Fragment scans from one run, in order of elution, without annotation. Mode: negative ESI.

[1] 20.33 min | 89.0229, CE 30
53.4849 0.036
54.3824 0.037
59.0120 0.041
60.9915 0.047
61.4449 0.042
63.2480 0.040
63.6386 0.038
69.3813 0.039
71.3941 0.081
89.0233 1.000

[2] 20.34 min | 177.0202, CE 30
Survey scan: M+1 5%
78.9573 0.171
100.0076 0.144
101.0035 1.000
131.0151 0.075
133.0294 0.038
141.8673 0.080
146.0257 0.260
147.0285 0.022
158.9244 0.064
174.0090 0.025
175.0034 0.174

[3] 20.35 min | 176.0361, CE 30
72.9916 0.023
75.0074 0.036
78.9573 0.152
100.0076 0.301
101.0035 1.000
118.9647 0.029
131.0150 0.082
133.0294 0.038
145.0301 0.045
146.0257 0.539
146.9591 0.117
147.9630 0.035
158.9241 0.069
174.0091 0.065
176.0341 0.068

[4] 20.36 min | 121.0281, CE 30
68.6644 0.041
71.3420 0.062
80.5139 0.047
99.0387 0.050
100.6349 0.048
121.0280 1.000

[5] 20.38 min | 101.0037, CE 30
55.8449 0.062
57.0329 0.064
71.3546 0.165
88.9715 0.055
101.0035 1.000

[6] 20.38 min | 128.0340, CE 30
54.6569 0.541
56.2353 0.600
64.1005 0.487
72.9739 0.691
80.4468 0.527
82.3525 0.573
115.5403 0.586
128.0344 1.000

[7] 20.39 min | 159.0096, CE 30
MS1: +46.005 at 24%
72.9916 0.012
97.0644 0.022
100.0080 0.086
101.0038 0.192
114.9874 0.030
130.9824 0.081
159.0102 1.000

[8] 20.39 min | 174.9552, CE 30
72.9917 0.091
75.0074 0.056
100.0079 0.176
101.0036 0.388
117.0353 0.026
118.9649 0.080
130.0181 0.032
131.0151 0.076
145.0285 0.136
146.0258 0.213
146.9594 1.000
147.9630 0.025

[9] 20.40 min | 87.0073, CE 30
50.8970 0.251
52.3577 0.219
64.9848 0.224
78.3566 0.245
87.0075 1.000

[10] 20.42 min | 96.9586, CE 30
78.9574 0.230
79.9556 0.045
96.9584 1.000

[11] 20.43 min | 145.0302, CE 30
87.0244 0.184
100.0068 0.085
101.0036 0.286
103.9029 0.071
131.1347 0.070
145.0302 1.000

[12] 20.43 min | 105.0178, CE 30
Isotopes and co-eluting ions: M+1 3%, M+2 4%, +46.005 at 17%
59.0120 0.152
70.9584 0.191
72.9918 0.589
96.8543 0.084
105.0179 1.000

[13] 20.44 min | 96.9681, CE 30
78.9574 1.000
79.9557 0.191

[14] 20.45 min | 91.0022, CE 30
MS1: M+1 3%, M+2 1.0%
69.3385 0.449
71.4032 1.000
83.6964 0.443
84.7469 0.409

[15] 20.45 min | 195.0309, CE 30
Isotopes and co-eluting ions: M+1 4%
61.0087 0.073
75.0074 0.029
89.0034 0.147
96.9584 0.038
116.9993 0.063
119.0140 0.021
130.9909 0.058
160.8403 1.000
190.9990 0.047
193.0153 0.045
195.0301 0.043

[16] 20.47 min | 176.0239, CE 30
72.9916 0.033
75.0074 0.042
78.9575 0.137
100.0069 0.255
101.0037 1.000
117.0353 0.030
118.9647 0.045
131.0139 0.088
132.0338 0.022
133.0294 0.039
145.0287 0.100
146.0260 0.637
146.9595 0.364
147.9630 0.026
158.9247 0.055
174.0090 0.058

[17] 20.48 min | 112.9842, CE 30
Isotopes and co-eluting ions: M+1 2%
68.9942 1.000
71.8893 0.027
112.9847 0.062

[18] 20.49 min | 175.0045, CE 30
72.9918 0.093
75.0074 0.053
100.0077 0.266
101.0036 0.462
117.0353 0.024
118.9649 0.077
130.0166 0.028
131.0149 0.075
145.0285 0.186
146.0258 0.327
146.9593 1.000

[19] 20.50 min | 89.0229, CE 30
59.0125 0.046
60.9915 0.065
62.0909 0.046
89.0233 1.000

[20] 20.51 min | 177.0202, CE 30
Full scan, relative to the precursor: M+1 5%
78.9574 0.168
100.0078 0.130
101.0036 1.000
113.0008 0.026
131.0147 0.062
133.0293 0.057
141.8672 0.070
146.0258 0.308
158.9246 0.073
174.0090 0.023
175.0039 0.200

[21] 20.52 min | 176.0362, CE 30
72.9916 0.028
75.0074 0.032
78.9573 0.135
100.0076 0.264
101.0035 1.000
118.9647 0.028
130.0181 0.021
131.0138 0.071
133.0307 0.067
145.0301 0.046
146.0257 0.529
146.9610 0.151
147.9647 0.028
158.9253 0.060
174.0090 0.048
176.0345 0.091

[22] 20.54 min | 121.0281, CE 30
54.0647 0.042
72.9697 0.047
121.0281 1.000

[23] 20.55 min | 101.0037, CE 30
50.1814 0.058
65.1885 0.068
67.7481 0.060
71.3546 0.129
77.0347 0.060
101.0036 1.000

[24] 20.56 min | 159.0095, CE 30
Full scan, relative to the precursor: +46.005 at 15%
71.9825 0.015
72.9916 0.010
97.0644 0.010
100.0078 0.073
101.0037 0.197
102.9868 0.014
114.9874 0.025
121.8506 0.009
130.9824 0.078
159.0102 1.000

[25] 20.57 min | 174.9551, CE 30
72.9916 0.105
75.0074 0.056
100.0078 0.229
101.0036 0.421
117.0353 0.030
118.9647 0.089
131.0137 0.053
145.0284 0.134
146.0259 0.227
146.9593 1.000
160.9758 0.031

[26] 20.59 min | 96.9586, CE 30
78.9574 0.268
79.9556 0.038
96.9584 1.000

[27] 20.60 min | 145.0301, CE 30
62.0432 0.062
69.8955 0.068
87.0244 0.290
101.0036 0.210
145.0299 1.000

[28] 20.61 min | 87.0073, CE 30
55.7276 0.388
69.6148 0.346
73.2056 0.371
87.0075 1.000

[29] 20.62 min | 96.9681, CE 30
78.9574 1.000
79.9557 0.166

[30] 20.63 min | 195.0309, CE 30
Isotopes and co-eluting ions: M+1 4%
61.0087 0.060
89.0035 0.095
96.9593 0.023
116.9981 0.042
130.9909 0.049
158.8449 0.024
160.8403 1.000
190.9990 0.044
193.0153 0.040
195.0301 0.043

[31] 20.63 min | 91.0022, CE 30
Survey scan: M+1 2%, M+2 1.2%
52.3294 0.700
59.8178 0.670
72.9691 1.000

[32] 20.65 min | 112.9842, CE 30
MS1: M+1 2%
68.9943 1.000
112.9837 0.044

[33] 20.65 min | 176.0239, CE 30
72.9916 0.039
75.0074 0.041
78.9574 0.143
100.0076 0.337
101.0035 1.000
117.0353 0.022
118.9647 0.043
131.0149 0.077
133.0289 0.061
145.0299 0.084
146.0256 0.673
146.9608 0.380
147.9647 0.020
158.9247 0.051
174.0090 0.060

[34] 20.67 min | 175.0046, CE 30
72.9917 0.094
75.0074 0.049
100.0078 0.214
101.0037 0.412
117.0353 0.039
118.9649 0.088
131.0140 0.059
145.0285 0.146
146.0259 0.312
146.9594 1.000

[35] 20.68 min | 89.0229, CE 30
56.2797 0.048
59.0125 0.067
60.9915 0.084
66.6840 0.048
72.6180 0.070
79.2691 0.048
89.0233 1.000

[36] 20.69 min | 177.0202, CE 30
78.9574 0.158
100.0077 0.122
101.0036 1.000
131.0139 0.065
133.0295 0.062
141.8674 0.079
146.0258 0.241
158.9243 0.046
174.0090 0.020
175.0038 0.173

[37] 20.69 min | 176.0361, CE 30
72.9916 0.034
75.0074 0.035
78.9574 0.121
100.0077 0.269
101.0035 1.000
117.0353 0.026
118.9647 0.025
131.0149 0.073
132.0338 0.024
133.0308 0.054
145.0284 0.060
146.0257 0.553
146.9611 0.109
158.9240 0.062
174.0090 0.051
176.0338 0.089

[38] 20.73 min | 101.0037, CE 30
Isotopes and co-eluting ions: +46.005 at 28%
57.4254 0.081
71.3529 0.124
101.0036 1.000

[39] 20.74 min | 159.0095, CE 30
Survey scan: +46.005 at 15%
71.9825 0.011
100.0079 0.070
101.0037 0.182
102.9878 0.014
106.9247 0.010
111.9373 0.009
114.9874 0.018
116.0022 0.011
130.9826 0.066
139.8833 0.010
159.0102 1.000

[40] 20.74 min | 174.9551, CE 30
72.9918 0.118
75.0074 0.068
100.0069 0.214
101.0037 0.413
117.0353 0.032
118.9646 0.083
130.0181 0.020
131.0138 0.064
145.0288 0.158
146.0258 0.205
146.9594 1.000

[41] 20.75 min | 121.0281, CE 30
58.7544 0.047
72.2246 0.045
72.9703 0.057
86.3895 0.048
92.5793 0.049
94.0611 0.054
114.5931 0.053
121.0280 1.000

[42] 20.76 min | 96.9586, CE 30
78.9574 0.302
79.9556 0.043
96.9584 1.000

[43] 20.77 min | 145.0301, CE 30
58.4553 0.060
59.1106 0.063
61.6272 0.069
71.2849 0.135
87.0244 0.221
91.5329 0.067
100.4790 0.074
101.0036 0.295
145.0302 1.000

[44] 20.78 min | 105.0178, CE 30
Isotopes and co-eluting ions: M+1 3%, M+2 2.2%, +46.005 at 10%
59.0125 0.232
72.0932 0.070
72.9916 0.488
75.0074 0.121
105.0178 1.000

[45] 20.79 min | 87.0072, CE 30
56.8747 0.274
87.0075 1.000

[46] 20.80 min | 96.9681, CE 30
78.9574 1.000
79.9556 0.151

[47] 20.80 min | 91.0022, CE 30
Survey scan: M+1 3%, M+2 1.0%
71.4027 1.000
74.4230 0.552

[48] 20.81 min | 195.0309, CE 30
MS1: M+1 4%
61.0087 0.043
89.0034 0.117
116.9993 0.051
130.9909 0.045
146.0258 0.022
160.8403 1.000
190.9990 0.044
193.0153 0.042
195.0301 0.024

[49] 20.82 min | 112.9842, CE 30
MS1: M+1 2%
68.9943 1.000
112.9848 0.033

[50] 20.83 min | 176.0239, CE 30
72.9916 0.048
75.0074 0.035
78.9575 0.104
100.0079 0.296
101.0037 1.000
117.0353 0.030
118.9647 0.049
130.0181 0.026
131.0152 0.086
133.0294 0.057
145.0283 0.089
146.0259 0.613
146.9594 0.360
147.9630 0.021
158.9250 0.061
174.0090 0.057

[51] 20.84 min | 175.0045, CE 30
72.9917 0.076
75.0074 0.050
100.0078 0.209
101.0036 0.431
117.0353 0.027
118.9647 0.101
131.0151 0.068
145.0287 0.137
146.0258 0.352
146.9593 1.000

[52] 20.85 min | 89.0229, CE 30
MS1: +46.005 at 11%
51.9171 0.048
59.0125 0.047
60.9915 0.098
80.0038 0.046
89.0232 1.000

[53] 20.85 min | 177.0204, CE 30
78.9574 0.157
92.9938 0.023
100.0078 0.126
101.0036 1.000
113.0008 0.027
131.0152 0.073
133.0297 0.078
141.8670 0.067
146.0258 0.291
158.9249 0.053
174.0090 0.032
175.0038 0.197

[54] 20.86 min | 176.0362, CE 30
72.9916 0.040
75.0074 0.030
78.9573 0.124
100.0077 0.287
101.0035 1.000
130.0181 0.022
131.0151 0.066
132.0338 0.028
133.0293 0.061
145.0282 0.051
146.0257 0.552
146.9610 0.104
158.9247 0.038
174.0092 0.065
176.0342 0.104

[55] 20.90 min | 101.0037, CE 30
52.8860 0.046
61.5827 0.043
72.2095 0.073
101.0036 1.000

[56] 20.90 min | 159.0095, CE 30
72.9916 0.011
97.0281 0.013
100.0076 0.062
101.0036 0.169
115.0190 0.018
116.0022 0.011
130.9826 0.071
141.8672 0.010
150.1988 0.009
159.0102 1.000

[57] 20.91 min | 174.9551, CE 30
72.9917 0.124
75.0074 0.058
100.0077 0.224
101.0037 0.461
117.0353 0.023
118.9647 0.092
130.0181 0.025
131.0144 0.065
145.0285 0.181
146.0258 0.256
146.9594 1.000

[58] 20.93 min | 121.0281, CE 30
59.5079 0.048
62.5952 0.044
82.1501 0.045
85.4154 0.045
92.9530 0.050
121.0280 1.000

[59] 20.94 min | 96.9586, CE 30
78.9574 0.317
79.9557 0.046
96.9584 1.000

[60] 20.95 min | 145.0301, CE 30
87.0244 0.250
101.0036 0.204
136.1557 0.058
145.0299 1.000

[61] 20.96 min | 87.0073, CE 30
50.5343 0.244
63.7911 0.269
66.0929 0.257
72.9691 0.282
87.0075 1.000

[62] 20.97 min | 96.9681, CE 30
78.9574 1.000
79.9557 0.140

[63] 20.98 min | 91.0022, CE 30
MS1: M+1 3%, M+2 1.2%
71.4010 1.000
72.9916 0.620
86.2336 0.740

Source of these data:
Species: Homo sapiens
MS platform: Agilent 6545 QTOF
Study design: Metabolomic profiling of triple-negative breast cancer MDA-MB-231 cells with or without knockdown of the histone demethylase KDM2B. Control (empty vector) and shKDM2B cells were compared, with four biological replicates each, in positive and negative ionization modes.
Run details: strain: MDA-MB-231; genotype: control (empty vector); material: breast cancer cells; extract: 80% methanol; chromatography: Reversed phase; Agilent InfityLab Poroshell 120 SB-C18 (100 x 2.1mm, 2.7um)
Project: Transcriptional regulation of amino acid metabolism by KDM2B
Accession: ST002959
